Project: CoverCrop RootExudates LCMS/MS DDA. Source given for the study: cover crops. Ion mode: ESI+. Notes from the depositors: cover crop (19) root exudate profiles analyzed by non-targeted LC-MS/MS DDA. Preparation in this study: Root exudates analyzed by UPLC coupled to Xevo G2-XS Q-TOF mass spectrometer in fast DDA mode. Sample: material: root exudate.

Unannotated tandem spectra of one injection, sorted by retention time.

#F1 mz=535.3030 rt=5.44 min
119.0909 36
133.1032 53
135.1237 55
146.1108 39
153.0038 34
153.0887 39
165.1315 46
167.1152 75
173.1294 38
199.1495 35
227.1853 37
243.1727 34
245.1911 34
301.2319 49
341.2426 40
407.2661 59
412.1892 48
436.3174 87
463.2960 58
469.3005 94
471.3086 37
472.7019 37
475.3159 40
481.2916 47
481.3083 36
495.2978 65
499.3156 80
515.2144 100

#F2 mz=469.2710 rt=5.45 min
119.0956 100
145.1001 37
155.0911 30
157.1169 44
161.0961 44
161.1325 35
169.1129 63
173.0981 32
175.1474 50
212.1492 57
223.1465 48
227.1844 33
239.0827 36
243.1725 82
243.1840 38
245.1918 41
255.1747 37
281.2021 38
329.1790 30
358.1301 35
369.2027 48
383.2476 36
409.1902 32
434.3032 50
451.2719 31
451.3238 40
452.2999 34
469.2698 65

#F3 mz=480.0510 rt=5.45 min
97.0308 16
112.1155 19
114.0538 15
132.0648 17
133.1030 11
142.1258 20
169.0970 11
196.1248 9
215.1615 15
248.9270 100
248.9385 17
255.1777 18
257.1882 23
265.0984 9
265.1110 16
266.9454 9
295.2238 9
312.0887 14
321.2058 15
341.1246 9
379.9855 9
381.9687 11
387.2214 18
423.2396 14
439.1818 13
444.0690 22
462.0625 13
462.2961 9

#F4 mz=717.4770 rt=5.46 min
137.0995 38
152.0675 35
231.0627 44
249.1675 35
293.1385 41
314.0816 46
321.2003 53
346.1561 46
359.1453 41
372.1488 35
435.1956 40
459.2768 35
466.1074 62
476.1872 41
477.1619 35
500.0939 35
534.1822 100
576.3037 65
595.0991 35
601.1880 63
618.1818 37
639.2333 41
665.5458 49
672.3677 40
699.3182 38
703.8634 40
708.9981 69
714.4811 81

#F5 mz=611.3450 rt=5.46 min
102.0690 38
130.0406 53
174.0312 29
203.1807 42
207.1654 27
249.1510 27
251.1321 27
263.1273 28
323.1550 31
348.2025 31
358.1010 29
360.1332 27
361.1002 27
369.0927 33
395.2204 46
414.1057 37
420.2385 44
451.0334 100
467.1503 32
524.1758 29
524.8739 44
548.8693 31
549.2900 29
555.2283 32
562.1677 34
564.3362 28
570.2032 47
593.2853 28

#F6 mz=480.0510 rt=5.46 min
96.0483 17
97.0354 20
100.1137 48
100.1191 18
114.0564 23
114.0928 14
168.1381 24
197.1271 16
207.0659 24
214.1416 25
215.1483 18
217.0963 22
223.0865 18
248.9312 100
254.1395 22
265.1204 34
266.1202 39
269.1718 15
331.1705 15
362.9641 16
389.1927 17
417.3033 20
426.2620 14
433.2443 21
445.2032 14
450.2253 21
462.0616 22
462.1339 17

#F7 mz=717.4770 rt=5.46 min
117.0761 39
127.0388 29
229.1637 41
320.1440 100
325.1266 35
367.0855 28
377.1745 33
404.1164 29
410.6682 61
425.2822 44
465.3778 33
515.1511 31
529.7439 38
533.1608 54
546.2254 39
566.6439 28
578.1708 32
587.8622 51
609.3710 31
624.1574 39
653.9492 42
660.3988 56
672.0937 35
675.5740 31
676.3633 58
690.3861 42
695.3271 47
702.4797 28

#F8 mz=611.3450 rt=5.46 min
114.0940 32
139.0387 51
139.1141 40
141.0995 46
184.1235 29
229.0553 43
259.1148 44
262.0392 100
326.2060 30
353.2221 56
356.1420 33
380.1142 49
381.0978 30
390.2504 78
405.2467 36
432.0845 29
465.1215 29
466.8241 30
492.2423 45
527.2589 39
545.2392 85
564.7774 38
567.3301 43
568.3196 38
575.3232 29
575.8824 38
585.2418 32
601.2172 32

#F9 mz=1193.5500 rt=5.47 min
358.1382 7
535.3123 12
703.2464 8
794.2072 15
805.1655 15
893.8580 7
922.5378 13
952.1737 10
952.3503 7
955.5488 10
969.4437 13
969.4639 35
970.4734 33
970.5065 18
983.8059 9
996.4000 12
1038.1926 8
1044.8132 7
1062.4048 7
1067.2800 10
1080.5679 8
1148.4535 8
1164.5221 23
1169.8346 7
1176.4114 8
1176.4768 12
1184.0062 18
1193.5342 100

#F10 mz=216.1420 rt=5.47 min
77.0014 50
95.0917 52
97.0342 16
105.0717 32
108.0305 17
134.0728 15
145.1039 17
146.1026 52
152.0528 19
154.0681 13
158.0997 15
159.0986 15
162.0568 15
171.1177 13
172.1021 16
172.1164 100
172.1251 64
173.1088 19
173.1176 41
174.0150 16
186.1282 29
187.1244 15
187.1384 16
188.1480 44
198.0893 26
200.1433 15
202.0802 27
216.1426 32

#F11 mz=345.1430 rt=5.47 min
79.0544 100
95.0936 60
98.0578 32
133.0731 35
135.0517 36
137.0583 34
155.0749 40
157.0735 36
161.1341 37
165.0278 47
174.1031 59
184.0778 61
186.0797 37
187.1158 54
215.1005 65
223.1154 45
231.1027 67
246.0784 31
249.0433 31
259.2163 45
269.0938 49
271.0516 34
271.1672 45
273.1684 61
273.1795 57
278.0874 40
304.2379 90
327.1665 87

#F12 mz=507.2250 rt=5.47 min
127.0778 56
133.0908 71
147.0519 67
166.1262 47
180.1438 45
251.1253 56
270.1612 58
277.2043 87
305.0848 45
319.1152 47
357.0111 48
365.1491 77
371.3956 84
379.1754 72
392.1885 61
399.2133 64
405.2151 52
408.2256 72
426.3373 52
431.1988 55
443.3343 53
447.2636 61
457.1034 53
461.0717 48
471.2319 100
477.3031 47
489.1137 70
489.1269 86

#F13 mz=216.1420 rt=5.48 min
79.0557 16
92.0529 15
106.0644 32
118.9681 22
119.0759 16
119.9762 20
127.0558 17
128.0601 31
131.0828 26
138.0562 16
142.0750 45
143.0832 19
160.1112 30
172.1147 88
173.1124 15
173.1255 20
175.1049 20
184.1282 19
185.0956 30
186.1303 100
187.1429 22
198.0919 19
198.1023 16
200.1409 26
201.1610 49
202.0755 31
209.1666 62
214.1729 60

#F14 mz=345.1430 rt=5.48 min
120.0873 100
131.0853 34
132.0870 34
137.0596 36
146.0927 73
152.0862 35
152.9615 36
166.0846 53
177.0221 34
192.0588 34
192.1509 35
201.1407 57
202.1358 72
205.1245 49
211.0782 34
214.1293 38
221.0293 49
224.0751 45
225.1015 59
228.0465 66
231.1318 35
253.0775 53
254.0952 73
264.1904 46
305.0885 91
305.2218 49
327.1736 41
328.2313 95

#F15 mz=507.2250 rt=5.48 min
120.9694 23
161.1413 39
167.0366 32
168.9808 36
211.1490 24
257.0609 32
264.0855 29
285.1151 31
293.2216 32
295.1715 26
335.2399 91
371.2299 35
375.2313 30
380.2902 30
408.1666 28
412.2159 28
427.2831 33
435.3533 56
449.2238 32
453.2702 24
463.1342 63
465.1901 36
489.0961 50
489.2592 53
489.2952 39
490.2445 28
490.2961 31
507.2213 100

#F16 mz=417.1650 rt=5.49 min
81.0719 31
84.0880 25
105.0334 21
111.1263 22
123.1168 100
133.0520 26
146.0941 30
151.0650 62
153.0911 27
183.1068 27
188.1491 24
205.0845 30
205.1221 46
205.8292 54
213.0400 29
231.1469 40
249.0841 24
263.0570 23
301.2244 48
321.1125 48
328.0031 22
330.2054 34
358.1704 23
359.1587 59
360.1996 25
399.1722 29
399.1891 34
417.1620 30

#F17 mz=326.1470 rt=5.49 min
91.0510 18
105.0322 25
112.1103 25
115.0506 20
117.0696 16
117.0736 39
120.0800 18
127.0567 32
136.0067 23
144.0560 16
145.0301 16
145.0702 95
171.1207 18
173.0591 100
174.1221 18
174.1305 81
180.0623 21
188.0828 24
200.1160 24
204.1387 47
226.8709 20
239.0871 17
278.1247 18
284.0609 18
291.1595 24
298.0643 20
308.2578 33
311.1546 19

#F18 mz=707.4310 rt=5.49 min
89.0609 53
89.0699 28
90.0690 13
99.0443 14
133.0898 100
177.1135 36
205.1133 14
272.1768 13
276.1871 17
331.1095 14
357.1407 14
371.2127 18
384.1153 20
390.1469 22
454.2136 17
459.1077 14
481.1668 28
518.8588 13
534.2630 13
539.1234 18
567.3605 15
597.3200 14
636.6223 15
661.3739 13
663.9745 16
667.1768 22
673.2663 16
707.4215 33

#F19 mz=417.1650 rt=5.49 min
81.0785 34
97.0208 26
105.0514 30
123.1224 28
133.0553 54
151.0639 37
151.0723 50
161.1057 40
163.1132 56
191.1137 66
197.1247 27
199.1505 24
213.0950 68
229.1163 27
236.0939 27
258.1232 26
273.2227 30
277.2340 38
279.1333 38
297.0098 46
301.2185 100
319.2277 70
325.1005 23
335.2052 27
359.2040 48
376.2146 25
399.1866 31
417.1603 32

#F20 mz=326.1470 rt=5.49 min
80.0610 35
97.0927 31
113.9705 36
120.0901 33
121.0704 65
125.0093 41
127.0523 38
128.0588 38
131.0469 34
135.1124 47
143.0863 35
145.0634 35
173.0626 100
174.1246 73
174.1347 30
175.1315 36
182.8871 30
201.0905 37
204.1384 49
204.1630 64
221.1208 41
226.1824 36
237.0703 90
254.1621 58
287.0980 43
290.1813 41
291.1405 30
312.0724 51

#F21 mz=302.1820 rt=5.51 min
93.0684 59
103.0538 35
105.0375 41
105.0697 47
129.0700 72
131.0859 41
133.0562 39
133.1081 74
144.0941 36
145.1035 54
147.0776 51
158.1078 42
171.1196 39
171.1267 96
173.1034 71
176.0728 74
183.1203 42
209.1495 49
212.1462 46
218.1154 54
220.1261 54
222.0804 45
228.1794 47
229.0733 36
235.1473 70
241.2031 50
284.2264 100
285.2022 41

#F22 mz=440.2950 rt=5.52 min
121.0324 20
123.0871 22
123.1214 23
149.0225 31
161.1341 17
162.1457 31
177.0449 22
189.1764 32
214.1257 16
223.1427 16
250.1472 24
254.2059 50
255.1222 18
268.7292 45
273.1718 21
283.3013 24
319.2159 20
325.2385 28
340.2430 27
342.1327 20
348.2966 60
349.1825 23
383.3047 17
393.0878 18
406.1735 18
411.1676 38
423.2328 42
423.2642 100

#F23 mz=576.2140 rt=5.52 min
105.0372 10
133.0895 29
151.0636 10
159.0697 14
163.0673 9
176.0372 17
180.1085 9
189.1167 10
257.0602 14
259.1732 9
271.1716 10
273.2192 9
276.1458 9
310.1263 13
318.0857 10
323.1960 13
328.1152 9
333.2596 22
333.7764 9
367.1528 20
389.1470 100
404.2091 13
408.1226 11
412.0873 9
495.2325 17
499.3748 14
547.2556 18
562.0466 14

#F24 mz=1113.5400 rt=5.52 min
217.1266 6
235.1261 7
247.1685 11
247.1879 9
248.1898 7
253.1531 12
283.1881 12
339.1480 11
357.1702 41
358.1694 7
375.1719 50
375.1880 100
376.1693 6
376.1946 22
490.2075 13
657.3704 79
658.3518 8
658.3803 11
674.2911 7
683.1422 7
772.4220 7
789.3790 9
821.7241 6
888.4919 7
891.2990 7
938.2515 7
1005.9741 7
1113.5524 10

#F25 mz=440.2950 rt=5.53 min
107.0958 53
110.0728 39
114.0918 70
118.0722 39
163.0674 38
164.1585 41
173.0993 44
177.0529 52
219.1131 46
266.2245 99
268.2333 45
298.1451 64
298.1707 39
298.2152 59
324.1161 45
348.2808 94
353.9370 60
364.2757 52
379.2370 38
393.2905 53
394.2278 56
395.2240 39
411.1862 59
411.2379 39
422.2381 40
422.2824 47
423.2569 100
423.2740 56

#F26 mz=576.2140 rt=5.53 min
136.0678 8
142.0965 8
199.0589 9
209.0563 14
257.0603 32
286.1234 15
313.0945 10
331.2575 12
345.0651 16
352.1329 9
365.0659 10
371.1217 21
374.0844 10
381.2123 10
389.1445 100
389.1671 31
396.3100 8
451.2954 9
454.3340 9
457.1826 10
471.2176 12
483.1083 13
484.1220 12
517.1973 16
530.2319 9
542.1244 13
552.1431 11
576.2119 19

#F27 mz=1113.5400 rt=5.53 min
238.1601 8
247.1688 13
248.1669 6
248.1841 7
253.0724 11
265.1800 6
339.1627 9
357.1697 27
375.1775 100
375.1936 24
376.1899 30
403.1967 7
435.1467 12
487.3532 8
657.2352 10
657.3785 19
670.4041 10
716.2420 6
761.3448 7
768.7000 8
773.4584 7
789.3962 15
951.4988 8
982.0369 7
1032.4965 7
1102.3811 7
1108.7738 9
1113.5238 34

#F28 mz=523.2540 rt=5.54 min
93.0377 13
95.0842 19
119.0951 15
128.0725 20
129.0527 15
140.0671 14
199.1127 33
224.1736 14
256.0714 15
281.0975 18
302.0559 18
314.1238 19
317.2001 15
337.1779 25
342.0924 13
347.1035 15
393.1622 17
403.2061 15
415.7492 27
434.6584 29
465.3318 20
474.1140 24
477.3100 13
482.2164 23
483.2182 18
483.2778 100
494.2703 13
510.3789 15

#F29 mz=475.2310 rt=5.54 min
113.0280 78
140.0687 90
151.0417 62
185.1395 66
196.1206 67
206.1053 79
209.2024 74
224.1299 95
243.1878 100
245.0379 69
248.1431 81
254.0370 71
288.0816 98
290.0854 86
347.0881 84
353.1943 62
365.2996 64
371.1590 85
371.1911 69
394.1229 74
417.0781 69
439.2587 98
439.2815 83
457.2311 90
457.2605 76
458.1274 76
458.2656 69
458.3755 97

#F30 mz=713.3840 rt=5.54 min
109.0697 28
135.1164 28
188.0331 29
285.0697 29
296.1522 57
299.0591 31
324.1702 37
329.1133 61
373.2245 66
447.2409 34
457.2029 44
505.2815 34
551.9920 38
578.8298 61
611.1775 33
614.3142 29
620.3001 31
620.3539 34
631.4521 100
637.4258 37
643.3517 37
644.1696 44
670.1542 35
673.3528 49
677.2457 31
687.8303 90
704.9644 30
706.7394 29

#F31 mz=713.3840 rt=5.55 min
193.0892 1
245.0887 2
255.1816 1
290.0805 1
341.1664 1
377.0639 1
377.2048 1
378.1730 1
440.2272 1
446.1734 1
452.1820 1
484.1205 1
489.1447 1
543.6300 1
558.2617 1
578.2691 1
581.2252 1
583.1185 2
616.2626 2
622.1123 1
622.3885 1
625.0670 1
653.7122 1
686.1903 1
696.0222 1
696.2802 1
709.1237 2
713.3920 100

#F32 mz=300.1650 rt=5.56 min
79.0553 20
105.0711 49
110.0383 35
112.0909 20
121.0317 41
125.1068 54
135.1222 29
139.1164 30
145.0939 29
151.0553 30
151.0812 40
151.1086 22
174.1316 42
180.0657 52
185.1280 43
197.1263 32
198.1387 38
199.1232 34
207.1231 32
239.1724 23
255.1556 100
255.1658 72
271.0687 22
282.2363 41
283.2271 22
284.0975 29
285.1796 48
300.1690 27

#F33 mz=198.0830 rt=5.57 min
77.0388 40
83.0147 35
91.0550 38
93.0747 27
96.0481 31
97.0284 44
97.0344 53
100.0383 64
101.0487 33
103.0581 33
114.0425 27
115.0589 39
116.9754 100
116.9865 64
124.0400 36
127.0502 35
129.0711 32
135.0462 27
136.0761 28
139.0743 30
141.0735 53
142.0823 48
157.1161 38
159.1064 58
171.0585 30
182.0620 28
183.1013 29
184.1109 76

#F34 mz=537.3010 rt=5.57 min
123.0448 35
144.0759 33
145.0593 37
147.0453 47
149.0676 48
175.1535 52
188.1438 41
190.0815 40
207.0755 53
210.1212 51
210.1470 100
215.1393 67
240.0904 33
274.1285 43
287.0733 37
289.1074 42
301.0285 37
307.1047 48
322.2525 41
351.2254 51
360.2407 48
376.2086 35
393.2967 41
455.1497 84
456.1486 70
457.1136 38
471.8331 64
497.2593 56

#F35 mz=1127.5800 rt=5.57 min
127.0442 22
133.0548 15
151.0645 100
152.0719 29
205.1578 17
207.1351 16
239.1597 29
239.1786 22
266.1856 24
372.1815 42
389.2265 92
390.2181 22
477.1115 18
487.1702 22
577.3069 15
647.2766 17
653.3903 32
672.3928 33
673.3931 16
690.5888 18
780.4349 27
804.4149 22
822.8106 18
836.3282 15
965.5176 21
967.5222 50
968.9580 40
1090.1984 17

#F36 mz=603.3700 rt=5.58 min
120.0868 41
153.0531 30
159.1246 30
182.1122 60
197.1441 40
206.1744 30
231.1859 44
247.1821 32
344.1497 30
361.1983 34
372.1514 27
417.1352 31
439.3219 100
441.1101 35
455.3537 27
457.3095 32
467.3350 32
502.1718 30
522.0364 32
530.9390 30
547.2275 32
559.3726 34
582.4279 65
585.3182 27
586.1301 30
586.2981 27
586.4138 36
603.3693 68

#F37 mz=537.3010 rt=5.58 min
124.0839 44
133.0353 67
133.0952 52
143.1237 52
161.0562 48
163.0768 44
283.1346 52
299.1518 57
311.2034 62
314.0811 52
327.1198 75
351.7592 44
362.1292 68
400.0862 44
413.8115 51
425.8591 57
434.2885 46
439.3235 48
442.4258 70
443.8166 48
450.2052 52
492.1665 54
494.1595 92
497.2531 100
497.6674 48
506.7366 52
520.2708 71
527.9641 48

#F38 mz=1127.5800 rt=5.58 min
105.0615 23
151.0628 100
152.0644 27
152.0715 61
232.1042 51
283.1965 23
389.2115 29
397.2278 44
415.1140 25
415.2526 38
426.2614 37
525.1342 23
635.4028 32
671.4225 36
672.4080 32
819.7357 47
845.4501 48
877.2123 26
927.3193 26
931.9160 32
966.4669 33
966.5061 53
967.5288 62
994.5402 34
1020.2150 23
1040.4891 25
1081.5527 23
1103.1022 32

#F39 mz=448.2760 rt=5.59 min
85.0697 3
112.1139 100
113.1151 5
123.0379 3
148.1312 4
162.0222 3
183.1159 6
185.1380 3
196.1766 5
197.1353 3
210.1117 3
229.0502 3
238.1336 3
259.0575 3
269.1631 3
275.1625 5
294.1821 3
319.1904 5
337.1989 12
337.2196 3
338.1967 3
338.2113 6
340.1729 3
361.2147 3
377.2073 6
387.2231 3
430.2680 4
431.2800 4

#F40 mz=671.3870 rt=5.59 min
99.0424 10
104.0468 9
116.0536 9
145.1056 7
147.1168 10
151.0623 100
152.0667 15
152.0748 25
154.0719 13
175.1482 18
197.1221 7
203.1398 11
221.1544 9
221.1642 19
239.1610 15
253.1223 7
269.0971 7
343.1087 10
348.0839 6
381.1980 6
389.2166 13
389.2299 9
453.1898 10
484.3328 6
485.3435 7
501.1453 6
538.6826 9
655.1680 8

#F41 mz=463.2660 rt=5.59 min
123.0617 27
145.1136 33
151.0690 52
165.0523 31
173.1355 43
191.0292 27
253.1262 26
297.2370 40
321.2022 62
325.1812 27
347.1791 30
349.2186 30
360.1959 68
365.2230 36
378.2207 27
391.2536 32
392.2654 42
401.2003 31
409.2561 25
409.2725 100
409.2895 46
410.2729 64
417.1845 54
427.2834 77
428.2689 52
445.2020 33
445.2753 27
454.2091 27

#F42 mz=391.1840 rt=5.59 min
109.1106 41
112.1138 22
127.0419 40
130.0499 23
137.0659 19
161.1333 28
162.0616 21
173.1288 28
177.0902 25
178.0952 30
206.1257 22
207.0761 47
212.9042 34
223.0986 26
232.1463 24
237.1160 19
247.1311 57
251.0858 28
283.1000 29
287.1452 23
307.1059 28
319.1933 49
333.1740 53
346.1892 20
373.1630 23
373.1922 46
373.2066 100
374.2055 41

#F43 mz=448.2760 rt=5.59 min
112.1137 100
113.1165 7
116.0055 2
129.0995 2
141.0655 2
155.0936 3
184.1799 2
195.0716 2
201.1310 2
205.0570 3
210.1568 2
223.1055 3
223.1412 3
223.1530 2
269.1867 2
275.1588 2
282.2307 2
295.1744 3
298.1584 2
306.1354 3
307.1544 2
319.1871 5
330.8758 2
337.2054 8
404.2266 2
430.2175 2
431.2542 3
448.2796 7

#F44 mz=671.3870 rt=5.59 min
105.0560 13
151.0628 100
151.0687 48
152.0628 10
152.0719 12
152.0809 9
153.0746 11
209.1543 20
212.0772 10
217.1670 11
222.1640 12
235.1714 10
267.1180 11
267.2214 8
287.1714 8
302.0855 12
389.2138 11
390.1387 8
397.1627 9
406.1700 18
467.2407 11
502.7608 9
516.1358 17
540.2108 8
550.1758 9
618.1123 13
628.9433 9
671.3963 30

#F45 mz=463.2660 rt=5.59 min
86.0956 36
88.9110 55
91.0536 36
114.0898 34
119.0860 49
159.0879 64
168.0650 38
182.0913 48
185.1814 37
239.1898 36
240.1437 44
265.1399 38
276.0591 40
293.1748 34
321.2158 36
342.1179 45
351.1690 52
373.2569 34
374.1412 36
391.2545 50
393.0811 38
409.2693 100
409.2869 39
417.1891 69
423.2110 83
445.2943 41
446.1248 40
446.2615 50

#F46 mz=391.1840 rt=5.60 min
70.0639 27
119.0832 21
123.0872 32
127.0405 25
155.0012 23
159.1318 22
176.9926 23
179.0902 40
205.1350 33
209.1280 28
223.1018 58
246.1604 38
251.1078 25
255.1036 21
261.1060 23
277.0077 23
292.1390 45
294.1774 27
302.1046 26
321.0588 28
343.1498 25
350.1198 25
373.1376 30
373.1952 100
373.2129 25
374.1781 23
374.2026 31
374.3080 25

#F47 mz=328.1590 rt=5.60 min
94.0657 7
119.0836 10
120.0413 9
120.0471 12
131.0549 8
156.1062 6
157.0807 6
159.1087 6
159.1207 8
161.1368 9
177.0993 11
188.0718 12
201.0914 9
207.0995 6
222.0901 7
223.1509 10
229.1065 100
230.1188 20
235.1346 7
256.1003 6
271.1104 8
271.1414 10
292.1625 9
292.1727 6
310.1815 30
311.1563 19
311.1703 11
312.1676 7

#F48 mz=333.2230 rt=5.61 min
106.0758 12
121.0687 10
122.0365 12
133.0745 11
137.0634 9
144.0837 10
151.0865 100
166.1297 10
169.0974 48
174.0994 12
211.1149 10
213.0937 9
228.1461 9
233.1705 60
251.1797 91
256.1837 9
258.1512 10
263.1667 10
289.1839 14
293.1632 10
293.1812 12
298.1834 13
298.2021 20
316.1584 10
316.1946 11
316.2371 11
327.1459 9
333.2220 17

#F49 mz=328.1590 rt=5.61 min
91.0576 4
94.0661 11
109.1004 8
119.0808 4
120.0473 7
121.1004 5
161.0648 5
161.1385 6
163.0738 5
163.0816 11
173.0591 5
182.1013 6
185.0602 7
188.0761 8
213.1030 6
217.1232 5
229.0828 5
229.1081 100
233.1124 5
250.1600 4
251.1944 5
253.0979 5
258.0600 5
265.1146 5
271.1252 7
310.1820 6
311.1556 21
311.1746 22

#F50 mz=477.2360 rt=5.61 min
111.1254 3
125.0691 3
144.0786 3
166.1292 3
176.0403 4
192.0725 3
209.0838 4
212.1298 7
219.0212 4
239.1407 3
253.1871 3
265.1050 10
265.1193 3
267.1781 3
277.2411 8
279.1313 6
297.1921 3
351.2008 4
379.2962 3
416.2517 7
419.2129 8
420.2179 5
422.2739 4
423.2753 3
459.2264 8
459.2750 5
460.2786 3
477.2419 100

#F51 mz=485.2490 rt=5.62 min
107.0939 18
119.0913 22
171.0822 20
173.0989 23
187.1491 18
197.1043 18
226.1319 19
231.0796 17
239.0259 20
241.1683 18
241.2502 18
245.1633 23
272.1828 20
277.0665 32
279.1707 18
293.1861 25
325.1632 24
388.2376 28
405.2340 26
405.2613 17
406.2572 24
423.2407 22
423.2590 34
424.2586 18
449.2558 28
467.2603 100
468.2458 24
468.2644 18
